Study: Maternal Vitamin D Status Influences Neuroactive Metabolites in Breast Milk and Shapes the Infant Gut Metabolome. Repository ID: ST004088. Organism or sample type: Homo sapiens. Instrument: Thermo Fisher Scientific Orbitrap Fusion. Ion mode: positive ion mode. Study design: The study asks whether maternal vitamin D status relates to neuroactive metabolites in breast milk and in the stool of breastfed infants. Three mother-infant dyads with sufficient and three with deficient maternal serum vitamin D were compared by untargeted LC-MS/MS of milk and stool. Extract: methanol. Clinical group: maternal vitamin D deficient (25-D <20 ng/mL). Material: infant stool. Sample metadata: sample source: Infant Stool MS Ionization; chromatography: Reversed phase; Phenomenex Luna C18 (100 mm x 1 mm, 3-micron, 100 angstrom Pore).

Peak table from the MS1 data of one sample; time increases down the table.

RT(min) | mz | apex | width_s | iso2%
24.40 | 433.2980 | 3.8e4 | 116 | 14
24.40 | 327.2713 | 2.8e4 | 152 | -
24.40 | 411.7968 | 1.6e4 | 12 | -
24.41 | 228.2322 | 2.4e4 | 13 | -
24.42 | 327.2506 | 2.5e4 | 17 | -
24.42 | 255.1479 | 2.4e4 | 78 | -
24.43 | 129.0546 | 1.3e5 | 5 | -
24.43 | 190.9573 | 4.5e4 | 337 | -
24.43 | 379.2381 | 1.9e4 | 25 | -
24.45 | 371.3007 | 8.6e4 | 15 | -
24.46 | 147.0652 | 9.3e4 | 30 | -
24.47 | 209.0130 | 2.3e4 | 244 | -
24.48 | 113.0168 | 2.2e4 | 148 | -
24.49 | 371.3406 | 2.0e4 | 11 | -
24.50 | 305.2686 | 2.4e4 | 16 | -
24.52 | 290.1388 | 2.3e4 | 11 | -
24.52 | 319.2842 | 2.1e4 | 29 | -
24.53 | 341.2663 | 2.2e4 | 19 | -
24.53 | 475.3992 | 1.6e4 | 38 | -
24.53 | 484.3296 | 1.6e4 | 10 | -
24.54 | 144.9822 | 9.3e4 | 109 | -
24.54 | 336.3107 | 1.6e4 | 18 | -
24.55 | 562.5185 | 1.7e4 | 16 | -
24.56 | 136.0216 | 1.3e5 | 3 | -
24.56 | 483.3270 | 1.0e5 | 11 | -
24.57 | 469.2250 | 2.7e4 | 20 | -
24.58 | 129.0546 | 1.3e5 | 31 | -
24.58 | 371.3007 | 6.9e4 | 11 | -
24.59 | 310.1619 | 1.8e4 | 8 | -
24.61 | 281.6627 | 1.5e4 | 9 | -
24.61 | 312.6615 | 1.5e4 | 5 | -
24.62 | 311.6640 | 2.6e4 | 9 | -
24.62 | 309.6581 | 1.6e4 | 11 | -
24.62 | 112.0180 | 1.2e5 | 8 | -
24.62 | 371.2641 | 1.6e4 | 16 | -
24.64 | 466.5341 | 1.7e4 | 9 | -
24.64 | 311.1623 | 8.1e4 | 9 | -
24.65 | 312.1600 | 3.2e4 | 10 | -
24.66 | 527.3792 | 1.5e4 | 10 | -
24.68 | 440.7818 | 2.7e4 | 4 | -
24.69 | 371.3432 | 1.5e4 | 4 | -
24.71 | 371.3335 | 3.4e4 | 5 | -
24.72 | 401.2183 | 1.9e4 | 25 | -
24.73 | 395.2114 | 6.3e4 | 23 | -
24.74 | 283.2429 | 2.5e4 | 1 | -
24.74 | 436.2378 | 1.5e4 | 23 | -
24.76 | 371.3294 | 7.4e4 | 5 | -
24.76 | 109.1012 | 1.8e4 | 4 | -
24.76 | 121.1012 | 2.6e4 | 4 | -
24.76 | 111.0805 | 1.9e4 | 4 | -
24.76 | 371.2931 | 1.9e4 | 5 | -
24.77 | 267.2592 | 7.7e4 | 5 | -
24.77 | 283.2827 | 5.0e4 | 2 | -
24.77 | 283.2438 | 4.9e4 | 11 | -
24.77 | 168.1464 | 1.9e4 | 13 | -
24.78 | 115.0754 | 2.8e4 | 5 | -
24.79 | 283.2964 | 7.1e4 | 8 | -
24.79 | 192.1828 | 2.1e4 | 9 | -
24.79 | 639.4856 | 1.8e4 | 6 | -
24.79 | 320.2472 | 1.6e4 | 16 | -
24.80 | 371.2976 | 5.1e4 | 6 | -
24.80 | 281.9283 | 3.8e4 | 8 | -
24.80 | 284.6067 | 3.5e4 | 8 | -
24.80 | 319.3032 | 1.9e4 | 9 | -
24.80 | 396.1958 | 1.6e4 | 11 | -
24.80 | 339.2295 | 1.6e4 | 13 | -
24.80 | 597.4160 | 1.5e4 | 3 | -
24.81 | 283.2469 | 7.6e4 | 7 | -
24.81 | 371.3000 | 7.2e4 | 5 | -
24.81 | 283.2049 | 5.7e4 | 11 | -
24.81 | 265.2437 | 5.4e4 | 4 | -
24.81 | 185.1899 | 4.9e4 | 4 | -
24.81 | 121.1012 | 4.4e4 | 11 | -
24.81 | 210.1934 | 3.3e4 | 8 | -
24.81 | 196.1777 | 3.2e4 | 12 | -
24.81 | 123.1168 | 2.8e4 | 13 | -
24.81 | 107.0856 | 2.2e4 | 12 | -
24.81 | 173.5444 | 2.0e4 | 3 | -
24.81 | 200.2090 | 1.8e4 | 9 | -
24.81 | 601.3598 | 1.8e4 | 7 | -
24.82 | 172.1413 | 2.2e4 | 11 | -
24.83 | 111.0805 | 2.1e4 | 12 | -
24.83 | 190.6273 | 1.5e4 | 7 | -
24.84 | 223.2056 | 9.5e4 | 12 | -
24.84 | 205.1951 | 5.7e4 | 11 | -
24.85 | 149.1325 | 1.3e5 | 12 | -
24.85 | 153.1274 | 1.2e5 | 10 | -
24.85 | 324.2896 | 1.2e5 | 14 | -
24.85 | 191.1794 | 1.1e5 | 14 | -
24.85 | 199.2056 | 1.1e5 | 12 | -
24.85 | 139.1117 | 9.8e4 | 13 | -
24.85 | 143.1066 | 9.7e4 | 13 | -
24.85 | 135.1168 | 9.4e4 | 12 | -
24.85 | 129.0910 | 5.7e4 | 12 | -
24.85 | 284.2540 | 4.7e4 | 7 | -
24.85 | 151.1481 | 3.1e4 | 12 | -
24.85 | 647.4320 | 1.5e4 | 6 | -
24.86 | 118.0652 | 8.0e4 | 12 | -
24.86 | 349.2735 | 5.4e4 | 12 | -
24.86 | 185.1900 | 4.7e4 | 7 | -
24.86 | 125.0961 | 4.2e4 | 12 | -
24.86 | 534.3000 | 2.7e4 | 8 | -
24.86 | 109.1013 | 2.7e4 | 11 | -
24.86 | 286.2700 | 2.4e4 | 12 | -
24.86 | 165.1638 | 2.3e4 | 12 | -
24.86 | 143.1430 | 1.7e4 | 7 | -
24.86 | 158.1257 | 1.6e4 | 8 | -
24.87 | 623.5206 | 1.2e5 | 12 | -
24.87 | 147.0652 | 8.2e4 | 4 | -
24.87 | 318.3001 | 8.0e4 | 12 | -
24.87 | 150.3839 | 7.3e4 | 8 | -
24.87 | 150.3859 | 6.7e4 | 8 | -
24.87 | 284.6024 | 3.8e4 | 5 | -
24.87 | 281.9325 | 3.4e4 | 6 | -
24.87 | 137.1325 | 2.4e4 | 14 | -
24.87 | 597.4277 | 2.2e4 | 4 | -
24.87 | 283.4647 | 2.1e4 | 9 | -
24.87 | 150.6348 | 1.8e4 | 7 | -
24.87 | 605.6911 | 1.7e4 | 5 | -
24.88 | 164.1515 | 2.1e4 | 11 | -
24.90 | 283.2813 | 7.9e4 | 5 | -
24.90 | 284.2505 | 1.7e4 | 10 | -
24.91 | 224.2090 | 1.7e4 | 11 | -
24.91 | 331.0021 | 1.6e4 | 90 | -
24.91 | 395.2224 | 1.6e4 | 9 | -
24.91 | 389.2295 | 1.6e4 | 3 | -
24.92 | 265.2437 | 3.2e4 | 4 | -
24.93 | 153.1274 | 1.0e5 | 3 | -
24.93 | 283.2759 | 9.3e4 | 13 | -
24.93 | 267.2593 | 6.5e4 | 4 | -
24.93 | 283.2771 | 5.4e4 | 2 | -
24.93 | 310.1310 | 1.8e4 | 20 | -
24.93 | 380.2091 | 3.1e4 | 11 | -
24.94 | 371.3262 | 6.6e4 | 5 | -
24.94 | 211.1406 | 2.6e4 | 22 | -
24.95 | 371.3286 | 8.2e4 | 8 | -
24.96 | 144.0655 | 2.6e4 | 200 | -
24.96 | 609.5075 | 2.4e4 | 8 | -
24.96 | 227.1278 | 2.3e4 | 32 | -
24.97 | 345.2827 | 5.4e4 | 12 | -
24.97 | 375.2502 | 4.6e4 | 17 | -
24.97 | 437.2223 | 4.3e4 | 21 | -
24.97 | 396.2191 | 3.7e4 | 18 | -
24.97 | 331.2242 | 3.7e4 | 13 | -
24.97 | 265.2438 | 2.0e4 | 3 | -
24.97 | 419.2764 | 1.8e4 | 12 | -
24.97 | 370.2951 | 4.2e4 | 17 | -
24.97 | 326.2687 | 2.1e4 | 12 | -
25.01 | 147.0651 | 8.2e4 | 5 | -
25.01 | 183.1016 | 3.2e4 | 18 | -
25.03 | 435.2959 | 1.7e4 | 10 | -
25.04 | 129.0546 | 1.1e5 | 3 | -
25.06 | 124.0869 | 1.1e5 | 4 | -
25.06 | 144.9821 | 9.5e4 | 15 | -
25.06 | 434.2931 | 6.2e4 | 10 | -
25.06 | 371.2917 | 1.5e4 | 3 | -
25.07 | 327.2713 | 2.8e4 | 32 | -
25.10 | 129.0546 | 1.1e5 | 2 | -
25.10 | 154.9903 | 4.4e4 | 80 | -
25.10 | 147.0652 | 8.6e4 | 27 | -
25.10 | 158.9861 | 3.6e4 | 142 | -
25.11 | 223.9884 | 5.7e4 | 134 | -
25.11 | 538.5186 | 5.6e4 | 11 | -
25.12 | 158.9614 | 5.9e4 | 74 | -
25.13 | 445.3268 | 3.2e4 | 10 | -
25.13 | 110.0201 | 1.7e4 | 30 | -
25.14 | 124.0869 | 1.2e5 | 7 | -
25.14 | 213.1461 | 5.2e4 | 101 | -
25.15 | 539.5221 | 2.0e4 | 11 | -
25.16 | 371.3005 | 6.5e4 | 11 | -
25.16 | 200.9724 | 3.6e4 | 30 | -
25.16 | 113.9637 | 3.0e4 | 75 | -
25.16 | 153.9934 | 1.6e4 | 117 | -
25.17 | 111.5220 | 2.8e4 | 38 | -
25.20 | 186.9563 | 8.5e4 | 72 | -
25.20 | 371.3400 | 2.3e4 | 7 | -
25.20 | 371.3639 | 1.9e4 | 5 | -
25.21 | 371.3005 | 6.4e4 | 3 | -
25.21 | 165.9829 | 1.8e4 | 25 | -
25.21 | 323.2579 | 1.8e4 | 19 | -
25.23 | 255.1479 | 2.2e4 | 27 | -
25.24 | 124.0870 | 1.2e5 | 3 | -
25.24 | 129.0546 | 1.1e5 | 10 | -
25.24 | 169.9773 | 2.9e4 | 32 | -
25.24 | 195.9935 | 1.8e4 | 32 | -
25.26 | 386.2898 | 3.6e4 | 10 | -
25.26 | 136.0216 | 1.3e5 | 11 | -
25.27 | 124.0869 | 1.3e5 | 2 | -
25.27 | 371.3005 | 6.9e4 | 6 | -
25.29 | 129.0546 | 1.2e5 | 13 | -
25.29 | 284.9107 | 2.5e4 | 22 | -
25.29 | 468.3443 | 2.1e4 | 9 | -
25.30 | 124.0870 | 1.2e5 | 3 | -
25.31 | 156.9907 | 8.0e4 | 140 | -
25.31 | 112.9668 | 1.8e4 | 119 | -
25.32 | 221.1166 | 4.2e4 | 11 | -
25.33 | 124.0870 | 1.2e5 | 2 | -
25.33 | 112.0180 | 1.2e5 | 8 | -
25.33 | 564.5341 | 4.4e4 | 11 | -
25.33 | 222.1143 | 1.6e4 | 8 | -
25.35 | 379.2381 | 2.4e4 | 19 | -
25.35 | 117.9595 | 2.1e4 | 136 | -
25.36 | 136.0216 | 1.3e5 | 7 | -
25.37 | 371.3007 | 6.2e4 | 12 | -
25.38 | 510.3912 | 2.3e4 | 10 | -
25.44 | 299.2670 | 4.6e4 | 5 | -
25.45 | 217.6205 | 2.3e4 | 14 | -
25.46 | 220.1168 | 1.1e5 | 14 | -
25.46 | 599.5234 | 9.7e4 | 10 | -
25.46 | 299.2473 | 6.5e4 | 8 | -
25.46 | 644.4931 | 3.7e4 | 10 | -
25.46 | 210.1327 | 2.1e4 | 11 | -
25.46 | 318.2315 | 1.8e4 | 9 | -
25.47 | 189.6194 | 2.3e4 | 10 | -
25.48 | 124.0870 | 1.2e5 | 6 | -
25.48 | 337.2139 | 7.9e4 | 10 | -
25.48 | 397.2073 | 2.3e4 | 16 | -
25.49 | 398.1747 | 4.3e4 | 13 | -
25.49 | 220.6185 | 2.4e4 | 13 | -
25.49 | 235.2420 | 1.7e4 | 10 | -
25.50 | 614.5341 | 6.0e4 | 9 | 9
25.51 | 396.2040 | 9.6e4 | 16 | -
25.51 | 245.2263 | 5.3e4 | 9 | -
25.51 | 218.1189 | 3.8e4 | 14 | -
25.51 | 398.1994 | 3.6e4 | 15 | -
25.51 | 344.3158 | 3.2e4 | 10 | -
25.51 | 435.2067 | 2.5e4 | 13 | -
25.51 | 649.4483 | 1.7e4 | 9 | -
25.54 | 299.2698 | 4.6e4 | 7 | -
25.54 | 147.0652 | 7.4e4 | 5 | -
25.55 | 136.0217 | 1.2e5 | 3 | -
25.55 | 129.0546 | 9.9e4 | 7 | -
25.56 | 583.4406 | 2.5e4 | 10 | -
25.59 | 147.0652 | 8.0e4 | 2 | -
25.59 | 600.4671 | 6.1e4 | 10 | -
25.59 | 341.2664 | 1.8e4 | 11 | -
25.60 | 605.4228 | 3.0e4 | 11 | -
25.61 | 494.5653 | 3.7e4 | 10 | -
25.61 | 371.3361 | 2.5e4 | 8 | -
25.61 | 562.3998 | 1.8e4 | 7 | -
25.62 | 144.9821 | 1.1e5 | 35 | -
25.62 | 129.0546 | 1.1e5 | 3 | -
25.62 | 147.0652 | 7.5e4 | 2 | -
25.65 | 556.4410 | 9.1e4 | 11 | 7
25.65 | 561.3964 | 4.5e4 | 8 | -
25.65 | 539.4147 | 3.8e4 | 10 | -
25.66 | 466.3287 | 5.4e4 | 11 | -
25.66 | 167.9864 | 2.0e4 | 137 | -
25.67 | 136.0216 | 1.3e5 | 10 | -
25.69 | 112.0180 | 1.2e5 | 5 | -
25.69 | 111.5220 | 3.0e4 | 108 | -
25.70 | 129.0546 | 9.7e4 | 3 | -
25.70 | 371.3287 | 6.4e4 | 20 | -
25.70 | 165.9829 | 1.6e4 | 31 | -
25.73 | 136.0216 | 1.2e5 | 3 | -
25.74 | 112.0180 | 1.2e5 | 5 | -
25.74 | 115.9641 | 5.0e4 | 74 | -
25.74 | 284.9108 | 3.0e4 | 47 | -
25.75 | 512.4151 | 1.1e5 | 11 | -
25.75 | 517.3705 | 5.3e4 | 11 | -
25.75 | 495.3886 | 4.8e4 | 11 | -
25.76 | 174.9568 | 1.5e4 | 38 | -
25.78 | 129.0546 | 1.0e5 | 5 | -
25.78 | 518.3738 | 1.7e4 | 10 | -
25.78 | 398.2197 | 1.6e4 | 31 | -
25.79 | 468.3890 | 9.7e4 | 9 | -
25.79 | 147.0652 | 7.9e4 | 15 | -
25.79 | 451.3625 | 5.5e4 | 11 | -
25.79 | 207.0175 | 5.3e4 | 151 | -
25.80 | 100.5100 | 5.4e4 | 147 | -
25.80 | 228.2322 | 1.9e4 | 16 | -
25.82 | 129.0546 | 1.0e5 | 7 | -
25.82 | 473.3444 | 7.8e4 | 9 | -
25.82 | 425.2143 | 4.0e4 | 10 | -
25.82 | 452.3660 | 1.5e4 | 9 | -
25.83 | 141.9833 | 8.8e4 | 73 | -
25.83 | 403.2324 | 4.7e4 | 9 | -
25.83 | 289.2737 | 1.6e4 | 27 | -
25.83 | 340.2845 | 1.5e4 | 7 | -
25.85 | 136.0216 | 1.3e5 | 11 | -
25.85 | 112.0180 | 1.1e5 | 4 | -
25.85 | 165.9910 | 5.0e4 | 146 | -
25.87 | 371.3007 | 6.4e4 | 26 | -
25.87 | 144.9821 | 1.3e5 | 9 | -
25.88 | 424.3629 | 6.9e4 | 13 | -
25.88 | 407.3364 | 5.9e4 | 11 | -
25.88 | 237.2213 | 3.5e4 | 10 | -
25.89 | 112.0180 | 1.1e5 | 4 | -
25.89 | 429.3184 | 9.2e4 | 12 | -
25.91 | 336.3260 | 1.7e4 | 14 | -
25.91 | 371.3403 | 1.7e4 | 3 | -
25.91 | 425.3663 | 1.5e4 | 11 | -
25.93 | 112.0180 | 1.1e5 | 4 | -
25.93 | 385.2924 | 9.5e4 | 10 | -
25.93 | 363.3106 | 8.9e4 | 10 | -
25.93 | 380.3367 | 6.4e4 | 10 | -
25.93 | 371.3009 | 6.2e4 | 5 | -
25.93 | 430.3218 | 2.5e4 | 10 | -
25.94 | 147.0652 | 7.4e4 | 9 | -
25.95 | 371.2634 | 1.7e4 | 7 | -
26.00 | 371.3007 | 6.8e4 | 6 | -
26.00 | 319.2842 | 6.7e4 | 12 | -
26.00 | 336.3107 | 4.5e4 | 10 | -
26.01 | 129.0546 | 1.0e5 | 28 | -
26.01 | 341.2662 | 8.3e4 | 10 | -
26.01 | 280.2635 | 2.3e4 | 10 | -
26.01 | 297.2401 | 1.9e4 | 9 | -
26.02 | 112.0180 | 1.1e5 | 3 | -
26.02 | 275.2580 | 3.9e4 | 12 | -
26.02 | 209.0130 | 2.1e4 | 149 | -
26.02 | 411.7969 | 2.0e4 | 56 | -
26.03 | 255.1479 | 2.1e4 | 63 | -
26.06 | 380.2360 | 1.7e4 | 54 | -
26.07 | 136.0216 | 1.3e5 | 15 | -
26.08 | 147.0652 | 7.9e4 | 13 | -
26.09 | 371.3008 | 6.6e4 | 6 | -
26.10 | 112.0180 | 1.1e5 | 7 | -
26.10 | 279.2682 | 1.6e4 | 10 | -
26.12 | 379.7393 | 1.7e4 | 56 | -
26.17 | 115.9641 | 4.2e4 | 75 | -
26.18 | 141.9833 | 8.6e4 | 6 | -
26.19 | 112.0180 | 1.1e5 | 4 | -
26.19 | 566.5498 | 2.8e4 | 12 | -
26.19 | 331.2091 | 1.5e4 | 9 | -
26.20 | 371.3008 | 6.3e4 | 11 | -
26.20 | 474.2597 | 2.6e4 | 49 | -
26.23 | 547.4387 | 2.2e4 | 9 | -
26.26 | 141.9833 | 8.2e4 | 3 | -
26.26 | 147.0652 | 6.7e4 | 4 | -
26.28 | 112.0180 | 1.1e5 | 6 | -
26.29 | 337.2737 | 3.6e4 | 10 | -
26.29 | 206.1057 | 3.4e4 | 9 | -
26.29 | 355.2835 | 2.7e4 | 8 | -
26.29 | 226.6189 | 2.0e4 | 10 | -
26.29 | 263.2369 | 2.0e4 | 12 | -
26.32 | 136.0216 | 1.3e5 | 9 | -
26.34 | 375.2890 | 4.2e4 | 51 | -
26.34 | 570.2022 | 2.9e4 | 40 | -
26.35 | 473.2563 | 1.0e5 | 39 | -
26.35 | 141.9833 | 8.6e4 | 4 | -
26.35 | 147.0652 | 7.1e4 | 4 | -
26.35 | 547.4388 | 2.1e4 | 5 | -
26.35 | 403.2477 | 1.6e4 | 21 | -
26.36 | 113.0168 | 2.0e4 | 143 | -
26.40 | 141.9833 | 7.9e4 | 12 | -
26.40 | 146.9803 | 7.6e4 | 86 | -
26.40 | 371.3364 | 2.9e4 | 24 | -
26.43 | 522.5967 | 1.3e5 | 10 | 9
26.44 | 136.0216 | 1.3e5 | 7 | -
26.44 | 379.2382 | 3.2e4 | 60 | -
26.46 | 184.0015 | 2.4e4 | 149 | -
26.47 | 112.0180 | 1.2e5 | 16 | -
26.47 | 307.2243 | 2.8e4 | 9 | -
26.49 | 285.2424 | 6.8e4 | 10 | -
26.49 | 147.0652 | 6.6e4 | 3 | -
26.49 | 309.2424 | 2.7e4 | 10 | -
26.49 | 271.2267 | 2.1e4 | 12 | -
26.51 | 147.0652 | 6.3e4 | 3 | -
26.56 | 407.2787 | 1.8e4 | 9 | -
26.57 | 136.0216 | 1.4e5 | 9 | -
26.57 | 112.0180 | 1.1e5 | 5 | -
26.57 | 129.0546 | 7.8e4 | 14 | -
26.57 | 371.3014 | 3.7e4 | 3 | -
26.59 | 147.0652 | 6.4e4 | 5 | -
26.59 | 352.3210 | 3.0e4 | 11 | -
26.59 | 186.2216 | 2.8e4 | 467 | -
26.59 | 383.3630 | 2.2e4 | 11 | -
26.60 | 226.6189 | 1.7e4 | 11 | -
26.62 | 206.1057 | 3.6e4 | 11 | -
26.64 | 141.9833 | 7.1e4 | 8 | -
26.68 | 149.9308 | 6.4e4 | 133 | -
26.69 | 147.9311 | 7.2e4 | 135 | -
26.70 | 335.1515 | 6.7e4 | 17 | 43
26.70 | 147.0652 | 6.3e4 | 5 | -
26.74 | 146.9803 | 7.7e4 | 23 | -
26.74 | 279.2318 | 3.5e4 | 13 | -
26.77 | 147.0652 | 5.9e4 | 7 | -
26.78 | 129.0546 | 8.1e4 | 8 | -
26.82 | 141.9833 | 7.6e4 | 9 | -
26.82 | 326.3053 | 5.5e4 | 14 | -
26.82 | 641.4818 | 1.7e4 | 11 | -
26.86 | 112.0180 | 1.0e5 | 18 | -
26.90 | 443.3341 | 3.4e4 | 10 | -
26.90 | 394.3526 | 2.3e4 | 11 | -
26.90 | 438.3786 | 2.0e4 | 14 | -
26.90 | 283.1751 | 1.7e4 | 194 | -
26.91 | 261.1308 | 6.0e4 | 112 | -
26.91 | 614.4827 | 4.4e4 | 9 | -
26.91 | 399.3080 | 3.7e4 | 11 | -
26.91 | 619.4381 | 3.5e4 | 9 | -
26.91 | 264.2403 | 1.8e4 | 9 | -
26.91 | 434.3007 | 1.6e4 | 17 | -
26.93 | 370.3137 | 1.5e4 | 74 | -
26.94 | 112.0180 | 8.2e4 | 4 | -
26.95 | 604.4851 | 4.6e4 | 8 | -
26.95 | 377.3258 | 4.0e4 | 12 | -
26.95 | 355.2821 | 3.5e4 | 15 | -
26.95 | 245.2263 | 2.3e4 | 9 | -
26.95 | 376.2842 | 1.8e4 | 7 | -
26.95 | 350.3265 | 1.7e4 | 13 | -
